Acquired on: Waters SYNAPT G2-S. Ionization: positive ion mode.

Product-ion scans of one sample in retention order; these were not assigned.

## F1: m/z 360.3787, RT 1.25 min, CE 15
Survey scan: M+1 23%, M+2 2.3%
65.0347 1
91.0503 7
240.2700 2
252.2990 1
268.3086 31
269.3083 9
270.3141 2
271.1344 2
277.1982 1
326.9814 1
341.0268 1
360.3790 100

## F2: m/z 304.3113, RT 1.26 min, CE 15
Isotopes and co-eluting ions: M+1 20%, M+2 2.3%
58.0601 2
65.0330 2
91.0503 27
92.0523 6
147.8899 2
148.9248 1
165.9790 2
212.2422 49
213.2419 3
247.1662 2
250.9720 6
267.0045 2
296.9379 2
298.9526 3
304.3118 100

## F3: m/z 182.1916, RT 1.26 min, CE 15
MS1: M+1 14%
58.0235 34
110.0696 46
118.1025 20
141.9227 17
182.1927 100

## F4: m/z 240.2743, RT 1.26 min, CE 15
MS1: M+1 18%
81.9460 6
104.0458 13
122.0079 7
152.0603 12
157.0191 4
163.1108 6
165.9894 5
190.9986 13
197.0466 4
213.0417 5
215.1207 7
216.1083 6
240.2752 100

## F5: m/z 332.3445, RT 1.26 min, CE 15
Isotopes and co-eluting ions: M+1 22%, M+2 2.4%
91.0503 17
92.0548 2
240.2744 45
241.2774 10
332.3448 100

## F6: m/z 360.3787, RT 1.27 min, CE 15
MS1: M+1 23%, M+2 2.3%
91.0502 25
119.9224 2
246.9703 2
268.3083 59
269.3104 8
303.0140 3
360.3784 100

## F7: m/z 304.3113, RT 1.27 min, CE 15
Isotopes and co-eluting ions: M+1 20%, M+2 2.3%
58.0601 3
65.0342 2
84.0782 4
91.0505 26
92.0523 1
94.0614 3
104.0339 2
136.0759 2
145.0752 2
169.8253 3
176.0952 2
191.1585 3
196.1268 4
207.1638 3
212.2401 38
212.2441 23
213.2462 2
230.2531 3
239.1255 1
239.2382 5
242.0853 5
248.9913 4
250.9736 3
258.0250 3
267.0027 7
267.0097 7
304.3106 100

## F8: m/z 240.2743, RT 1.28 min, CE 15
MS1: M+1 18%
109.1007 10
156.0783 4
180.0042 3
184.0352 4
198.0559 5
202.1350 8
240.2735 100

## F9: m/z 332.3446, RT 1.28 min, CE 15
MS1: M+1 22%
91.0506 18
240.2740 41
241.2780 8
332.3444 100

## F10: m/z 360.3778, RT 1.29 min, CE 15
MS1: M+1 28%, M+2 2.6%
91.0505 13
168.0572 1
184.0907 1
207.8127 3
268.3072 34
269.3120 10
285.2056 1
290.2279 1
327.9823 3
357.1840 1
360.3780 100

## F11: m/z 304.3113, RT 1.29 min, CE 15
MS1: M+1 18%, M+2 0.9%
91.0507 22
91.0896 1
92.0525 5
98.9714 2
110.0312 2
160.0297 4
168.0607 2
178.9696 4
186.7839 2
188.1090 2
212.2407 40
213.2366 2
213.2462 5
230.2531 2
238.0971 2
240.8370 1
245.1495 2
250.0369 2
274.2618 2
282.9568 2
304.3110 100

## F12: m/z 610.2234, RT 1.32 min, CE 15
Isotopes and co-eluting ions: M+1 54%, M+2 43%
73.0423 10
147.0651 17
221.0876 34
222.0892 11
223.0820 4
251.9789 4
265.0282 8
267.0068 44
268.0106 7
269.0023 8
281.0591 35
282.0593 3
283.0561 3
283.2649 5
285.0197 6
326.9780 4
328.9789 4
355.0841 100
356.0881 50
357.0808 9
357.0902 6
358.0809 4
401.0044 17
402.0000 8
402.0152 3
402.9998 8
408.7025 3
416.0541 5
564.8754 3
595.0885 3
599.3172 6
610.2281 17

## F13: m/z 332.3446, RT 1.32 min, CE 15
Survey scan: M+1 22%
91.0506 21
240.2743 58
241.2782 8
332.3446 100

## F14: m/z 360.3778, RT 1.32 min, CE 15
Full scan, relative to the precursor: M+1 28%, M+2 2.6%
58.0590 1
91.0499 11
92.0548 1
268.3079 34
268.9055 3
269.3112 9
360.3785 100

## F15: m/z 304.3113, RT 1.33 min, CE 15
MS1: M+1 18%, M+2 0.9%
91.0499 14
92.0530 6
135.0858 2
178.9689 2
194.0891 3
195.9989 2
205.1050 3
212.2411 62
213.2449 7
214.2399 3
249.9907 5
250.1062 4
250.9714 3
255.0031 3
265.0660 3
266.8771 3
267.0128 6
287.1884 3
304.3109 100

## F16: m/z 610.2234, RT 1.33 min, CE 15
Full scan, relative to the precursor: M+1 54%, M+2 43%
147.0640 18
148.0653 5
149.0408 6
207.0370 7
221.0882 48
222.0909 23
223.0853 11
239.1023 5
248.9907 4
250.9779 5
267.0072 77
268.0053 24
268.9884 5
269.0027 15
269.0091 8
281.0588 48
282.0597 13
283.0549 8
284.0600 10
301.1787 5
326.9750 9
331.1709 4
338.8036 6
355.0860 100
356.0846 44
357.0833 28
358.0865 12
359.0834 6
384.9758 5
401.0040 35
401.9967 7
402.0070 5
445.8481 5
593.4606 8
595.3850 6
610.2192 32

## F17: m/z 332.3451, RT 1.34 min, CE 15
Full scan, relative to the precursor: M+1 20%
91.0504 13
240.2740 42
241.2776 10
332.3447 100

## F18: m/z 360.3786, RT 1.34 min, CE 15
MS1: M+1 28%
91.0505 13
268.3086 59
269.3087 12
287.3180 3
348.1368 2
360.3785 100

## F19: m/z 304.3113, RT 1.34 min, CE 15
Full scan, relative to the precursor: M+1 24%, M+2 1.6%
91.0504 21
92.0535 4
120.0789 4
161.1001 3
164.1077 4
177.0908 4
178.9631 4
204.1792 9
212.2403 61
213.2464 7
214.2495 3
223.2001 2
230.2523 2
236.2664 3
250.9706 4
252.9694 2
260.0230 2
267.0077 7
289.1439 2
304.3106 100

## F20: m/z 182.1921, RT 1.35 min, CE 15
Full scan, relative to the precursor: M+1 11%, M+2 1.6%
81.9401 9
95.0538 19
96.0508 21
100.1079 50
101.9462 29
115.0501 10
118.0653 10
140.0721 26
151.0511 12
153.1103 29
155.0558 8
165.1015 9
169.0628 11
182.1925 100

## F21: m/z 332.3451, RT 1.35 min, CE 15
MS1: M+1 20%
91.0505 19
92.0536 2
240.2746 46
241.2773 7
332.3446 100

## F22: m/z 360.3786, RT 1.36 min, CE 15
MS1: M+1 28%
58.0603 2
65.0316 1
91.0504 16
91.1175 1
92.0540 2
143.0864 1
216.9164 1
247.9682 2
268.3049 12
268.3106 21
269.3080 5
269.3139 5
270.3093 1
287.1220 1
321.0143 1
327.9829 2
344.3177 1
360.3784 100

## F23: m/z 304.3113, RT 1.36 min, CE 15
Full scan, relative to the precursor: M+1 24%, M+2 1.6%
58.0584 1
65.0339 1
91.0481 7
91.0511 16
134.0709 2
136.1113 2
212.2417 30
213.2422 2
221.9802 2
238.0660 1
247.7642 1
249.2011 1
249.9961 1
250.9756 2
268.9901 4
288.2789 1
304.3116 100

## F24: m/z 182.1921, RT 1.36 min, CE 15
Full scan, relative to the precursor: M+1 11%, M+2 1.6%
119.0588 4
137.1065 8
156.8459 9
182.1940 100

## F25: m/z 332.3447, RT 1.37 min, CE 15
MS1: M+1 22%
91.0504 19
92.0542 2
240.2745 48
241.2784 12
332.3449 100

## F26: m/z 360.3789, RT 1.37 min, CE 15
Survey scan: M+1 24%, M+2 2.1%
91.0502 13
268.3077 32
269.3031 2
269.3122 3
360.3791 100

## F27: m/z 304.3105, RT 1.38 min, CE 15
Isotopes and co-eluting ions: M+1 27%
91.0504 23
207.0014 3
212.2410 99
213.2441 15
216.1421 5
236.1447 4
262.2667 7
267.0021 4
267.0099 4
288.1154 5
290.2036 5
304.3101 100

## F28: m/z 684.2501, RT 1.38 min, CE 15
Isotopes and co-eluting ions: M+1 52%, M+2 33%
73.0424 16
144.9425 4
147.0627 32
207.0351 39
208.0335 5
209.0353 9
221.0869 35
222.0860 4
222.0919 5
223.0865 5
266.0194 5
267.0067 26
268.0113 7
269.0046 4
281.0592 14
282.0618 10
283.0605 7
306.8354 5
341.0310 100
342.0325 48
343.0309 20
355.0849 46
356.0842 12
357.0785 12
369.2520 10
400.9998 5
401.0110 11
429.1100 47
430.1078 39
431.1091 16
431.1197 9
432.1092 14
489.0844 5
537.5203 4
650.1315 7
684.2531 47

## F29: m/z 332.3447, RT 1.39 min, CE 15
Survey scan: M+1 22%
91.0503 19
240.2746 56
241.2772 10
332.3449 100

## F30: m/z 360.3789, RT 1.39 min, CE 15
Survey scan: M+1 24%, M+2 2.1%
58.0605 2
91.0497 7
153.0712 1
190.1185 1
235.1376 1
259.1777 1
268.3070 24
268.3155 6
269.3079 3
269.3158 3
270.3113 1
294.9233 1
314.7221 1
326.0133 1
360.3785 100

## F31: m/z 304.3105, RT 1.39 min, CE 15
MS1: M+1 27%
58.0608 2
91.0505 8
93.0566 2
98.9709 2
110.0555 6
137.0796 3
157.0995 3
162.1265 3
197.2075 2
200.0941 2
203.0041 3
203.9964 3
211.0183 5
211.0557 5
212.2418 48
213.2463 11
213.9659 3
250.9772 6
268.0066 2
270.0967 2
285.7141 4
304.3096 100

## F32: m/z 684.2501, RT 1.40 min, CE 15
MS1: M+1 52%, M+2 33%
73.0423 12
74.0415 6
147.0622 14
207.0354 39
208.0343 6
209.0143 4
212.8448 5
221.0876 31
222.0888 16
225.0499 6
267.0082 13
268.0076 8
270.9992 5
281.0598 36
321.2993 5
324.9954 6
326.0002 6
326.9821 5
327.9732 6
341.0319 100
342.0344 41
343.0320 14
346.0431 4
355.0826 27
355.0912 20
356.0869 9
357.0851 8
372.1192 5
377.1733 5
401.0030 15
402.0028 9
429.1096 57
430.1109 26
431.1093 17
679.3875 5
684.2512 32

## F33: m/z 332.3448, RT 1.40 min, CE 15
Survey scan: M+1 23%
91.0504 15
92.0540 3
240.2752 45
241.2747 3
241.2796 6
332.3451 100

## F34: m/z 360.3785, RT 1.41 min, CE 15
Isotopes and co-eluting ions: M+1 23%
65.0344 2
91.0507 14
131.1266 1
232.1830 2
244.0413 2
268.3085 43
269.3122 10
275.2292 2
327.9251 2
360.3780 100

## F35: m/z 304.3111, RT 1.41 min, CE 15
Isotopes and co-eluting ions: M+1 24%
67.0508 6
91.0501 20
92.0534 1
105.0679 4
135.0377 2
135.1147 1
137.0796 2
161.1333 2
163.0125 2
177.9588 1
181.1216 3
191.0819 1
212.2416 33
213.2396 2
213.2460 5
214.2153 4
214.2462 1
221.0533 1
222.9414 2
223.1679 2
228.0712 2
245.0916 3
250.9656 2
250.9779 3
260.2015 1
267.0013 3
271.2061 3
281.2081 2
304.3120 100

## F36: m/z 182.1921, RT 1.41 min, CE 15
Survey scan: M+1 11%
71.0591 25
83.0813 26
99.9572 11
106.0640 31
112.0736 13
121.1580 8
142.0739 11
172.1455 17
182.1909 100

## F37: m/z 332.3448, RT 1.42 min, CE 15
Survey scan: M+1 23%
91.0505 22
92.0539 2
240.2737 51
241.2771 9
332.3447 100

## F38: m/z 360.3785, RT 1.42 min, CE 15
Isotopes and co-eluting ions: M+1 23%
91.0508 11
268.3078 39
269.3077 3
269.3158 3
270.3196 1
360.3785 100

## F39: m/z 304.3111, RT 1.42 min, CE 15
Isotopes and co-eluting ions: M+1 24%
59.0637 2
91.0504 51
128.1007 2
147.0987 2
150.0925 2
203.0889 2
212.2417 54
213.2450 6
218.0584 4
224.1698 6
255.0281 5
267.0128 3
268.1247 2
277.1361 2
292.2370 3
304.3112 100

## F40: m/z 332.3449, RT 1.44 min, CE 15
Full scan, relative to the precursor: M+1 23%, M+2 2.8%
91.0508 17
240.2744 52
241.2777 9
332.3452 100
